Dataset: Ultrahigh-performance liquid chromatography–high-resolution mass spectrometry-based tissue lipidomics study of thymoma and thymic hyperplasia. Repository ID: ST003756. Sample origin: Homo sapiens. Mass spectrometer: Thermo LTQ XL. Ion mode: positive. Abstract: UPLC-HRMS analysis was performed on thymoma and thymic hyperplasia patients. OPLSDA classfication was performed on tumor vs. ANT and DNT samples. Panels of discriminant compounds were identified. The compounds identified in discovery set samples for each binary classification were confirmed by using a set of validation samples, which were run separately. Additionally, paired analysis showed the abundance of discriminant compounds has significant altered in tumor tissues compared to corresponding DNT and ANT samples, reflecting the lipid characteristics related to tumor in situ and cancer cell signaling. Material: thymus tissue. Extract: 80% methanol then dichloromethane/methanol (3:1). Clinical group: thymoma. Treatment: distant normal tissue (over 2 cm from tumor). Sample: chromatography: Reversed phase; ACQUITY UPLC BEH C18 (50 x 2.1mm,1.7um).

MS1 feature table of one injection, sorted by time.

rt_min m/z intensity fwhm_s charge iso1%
9.05 196.843 1.1e4 15 - -
9.05 760.524 9.3e3 7 - -
9.05 761.643 5.4e3 17 - -
9.05 760.733 4.2e3 11 - -
9.05 760.892 3.4e3 4 - -
9.05 1026.316 3.0e3 11 1 100
9.07 760.454 8.0e3 11 1 50
9.07 760.711 7.1e3 12 - -
9.07 634.518 5.8e3 11 - -
9.07 634.561 5.4e3 13 - -
9.07 811.646 5.1e3 18 - -
9.07 926.565 4.7e3 12 - -
9.07 634.568 4.2e3 12 - -
9.07 662.601 3.4e3 13 - -
9.09 757.621 3.6e4 15 1 37
9.09 761.634 9.8e3 18 - -
9.09 198.727 4.9e3 23 - -
9.09 786.704 2.5e3 8 - -
9.10 786.628 9.8e3 7 - -
9.10 783.634 8.9e3 14 1 54
9.10 760.639 8.7e3 7 - -
9.10 198.725 7.2e3 30 - -
9.10 617.510 3.0e3 12 - -
9.10 998.287 3.0e3 15 - -
9.10 810.715 3.0e3 8 - -
9.10 196.762 2.7e3 15 - -
9.10 279.093 2.5e3 37 - -
9.12 734.542 6.7e3 8 - -
9.12 851.624 3.0e3 25 - -
9.12 198.732 2.8e3 16 - -
9.14 786.567 8.8e3 11 - -
9.14 639.493 8.3e3 14 1 45
9.14 655.468 4.5e3 10 1 48
9.14 687.475 3.6e3 16 - -
9.14 999.287 3.5e3 14 - -
9.14 932.620 3.0e3 10 - -
9.14 133.105 2.5e3 21 - -
9.15 787.641 6.0e3 6 - -
9.15 811.575 4.5e3 5 - -
9.15 702.541 4.3e3 14 - -
9.15 662.551 3.8e3 13 - -
9.15 360.361 3.0e3 39 - -
9.15 551.630 2.5e3 17 - -
9.15 690.601 2.5e3 16 - -
9.17 761.536 3.5e3 4 - -
9.17 794.884 3.4e3 8 - -
9.17 786.542 2.7e3 17 - -
9.19 551.556 3.5e3 7 - -
9.19 429.186 2.8e3 6 - -
9.21 620.595 2.5e3 19 - -
9.22 636.555 1.4e4 12 - -
9.22 228.195 2.9e3 59 - -
9.22 827.624 2.6e3 13 - -
9.22 174.127 2.5e3 35 - -
9.24 809.650 9.6e3 18 1 61
9.24 550.553 6.4e3 11 - -
9.24 464.371 2.7e3 37 - -
9.24 429.178 2.4e3 7 - -
9.26 566.549 1.9e4 12 1 29
9.26 582.580 4.5e3 14 - -
9.26 784.583 2.4e3 19 - -
9.26 370.294 2.4e3 16 - -
9.28 111.055 2.6e3 29 - -
9.28 218.211 2.5e3 33 - -
9.33 112.094 2.7e3 23 - -
9.33 457.434 2.4e3 22 - -
9.37 158.165 3.0e3 20 - -
9.39 273.253 2.4e3 18 - -
9.41 582.591 7.8e3 15 1 48
9.41 218.138 2.5e3 23 - -
9.44 786.650 1.7e4 19 1 48
9.44 787.546 5.7e3 7 - -
9.44 600.517 3.7e3 46 - -
9.44 786.371 2.5e3 15 - -
9.46 786.574 3.9e4 16 1 46
9.46 786.637 3.6e4 17 1 48
9.46 692.520 9.6e3 15 - -
9.46 786.711 9.0e3 10 1 53
9.46 786.488 8.1e3 12 - -
9.46 786.505 7.0e3 11 - -
9.46 903.570 5.8e3 19 1 38
9.46 794.887 3.1e3 10 - -
9.46 786.328 2.7e3 12 2 79
9.46 786.302 2.5e3 14 - -
9.46 128.070 2.4e3 52 - -
9.48 808.579 1.7e4 15 1 49
9.48 592.564 9.0e3 17 - -
9.48 840.571 6.9e3 28 - -
9.48 196.903 3.9e3 20 - -
9.48 942.558 3.6e3 19 1 47
9.48 537.534 3.3e3 13 - -
9.48 971.556 2.6e3 13 - -
9.50 965.633 2.8e3 13 - -
9.51 902.566 1.4e4 16 - -
9.51 196.843 8.1e3 23 - -
9.51 787.537 7.7e3 15 - -
9.51 196.652 7.7e3 19 - -
9.51 787.661 6.9e3 15 1 33
9.51 841.574 6.3e3 18 - -
9.51 874.570 5.3e3 14 1 35
9.51 787.685 4.3e3 7 - -
9.51 682.361 4.0e3 38 - -
9.51 786.345 3.3e3 7 2 74
9.51 1036.545 3.3e3 15 - -
9.51 786.362 3.0e3 7 2 99
9.51 693.523 2.8e3 19 - -
9.51 307.054 2.5e3 33 - -
9.51 787.751 2.4e3 11 - -
9.53 786.496 8.6e3 16 1 37
9.53 787.526 7.6e3 15 - -
9.53 970.553 4.3e3 12 - -
9.53 429.163 3.2e3 16 - -
9.53 593.568 3.1e3 18 - -
9.53 198.716 2.7e3 10 - -
9.55 786.441 4.3e3 17 3 87
9.55 786.462 3.2e3 10 3 79
9.57 194.060 4.2e3 23 - -
9.57 787.702 3.8e3 12 - -
9.58 786.688 7.1e3 8 1 46
9.58 786.472 5.0e3 17 - -
9.58 786.724 4.9e3 19 1 59
9.60 786.579 3.1e4 9 - -
9.62 748.583 1.8e4 16 1 44
9.62 768.584 1.2e4 13 1 39
9.62 768.523 1.1e4 11 1 45
9.62 550.626 6.5e3 35 - -
9.62 198.726 4.9e3 28 - -
9.62 786.740 4.5e3 19 1 60
9.64 768.496 3.7e3 6 - -
9.65 750.599 1.3e4 16 1 49
9.65 196.845 7.9e3 7 - -
9.65 884.518 5.8e3 16 1 46
9.65 972.493 5.1e3 16 1 56
9.65 810.653 5.0e3 7 - -
9.67 660.554 1.5e4 15 1 50
9.67 540.533 1.5e4 13 1 34
9.67 728.601 6.3e3 14 1 52
9.67 585.590 5.7e3 9 1 48
9.67 856.524 3.7e3 18 - -
9.67 788.545 3.2e3 5 1 76
9.69 686.570 2.3e4 14 1 47
9.69 658.538 1.1e4 12 1 46
9.69 790.531 1.0e4 16 1 50
9.69 146.165 5.5e3 21 - -
9.69 814.608 3.4e3 8 - -
9.69 721.545 3.3e3 15 - -
9.69 338.341 2.7e3 72 - -
9.69 173.201 2.5e3 102 - -
9.69 906.501 2.5e3 18 - -
9.69 192.141 2.4e3 14 - -
9.71 794.566 5.7e4 14 1 46
9.71 688.585 2.6e4 15 1 45
9.71 644.595 8.1e3 14 1 49
9.71 627.499 4.0e3 13 - -
9.71 111.055 2.6e3 28 - -
9.71 577.489 2.5e3 14 - -
9.72 714.591 3.2e3 15 - -
9.72 627.514 2.7e3 14 - -
9.74 596.523 2.9e3 15 - -
9.76 370.294 2.5e3 96 - -
9.78 712.586 3.1e4 14 1 37
9.78 624.554 7.0e3 15 1 35
9.78 502.314 3.3e3 33 - -
9.80 684.554 1.0e4 16 1 44
9.80 882.603 5.5e3 17 1 55
9.80 218.211 2.9e3 18 - -
9.81 796.617 6.5e3 12 1 48
9.81 123.091 4.6e3 54 - -
9.81 102.129 3.5e3 16 - -
9.83 784.583 8.5e3 16 1 45
9.83 314.268 2.4e3 52 - -
9.85 150.112 6.0e3 24 - -
9.85 198.732 2.5e3 8 - -
9.91 132.101 6.3e4 29 1 5
9.91 733.620 5.0e4 17 1 33
9.91 776.613 1.3e4 17 1 48
9.91 307.054 2.7e3 24 - -
9.91 826.629 2.5e3 20 - -
9.96 640.622 2.0e4 16 1 44
9.96 650.569 5.4e3 18 1 49
9.96 100.075 4.8e3 26 - -
10.02 198.718 2.9e3 25 - -
10.02 161.071 2.5e3 52 - -
10.02 632.606 2.4e3 74 - -
10.04 718.571 7.0e3 19 1 49
10.11 684.232 1.4e4 18 - -
10.11 836.613 8.7e3 19 1 46
10.11 686.229 7.8e3 9 - -
10.11 685.171 7.6e3 17 - -
10.11 552.532 3.6e3 15 - -
10.11 172.152 2.7e3 40 - -
10.11 965.541 2.4e3 4 - -
10.13 684.174 1.2e4 8 1 68
10.13 171.053 4.0e3 15 - -
10.13 684.282 3.6e3 7 - -
10.13 815.622 3.6e3 20 - -
10.13 684.293 3.5e3 14 - -
10.13 429.127 3.1e3 13 - -
10.13 684.116 2.9e3 7 - -
10.13 882.501 2.7e3 19 - -
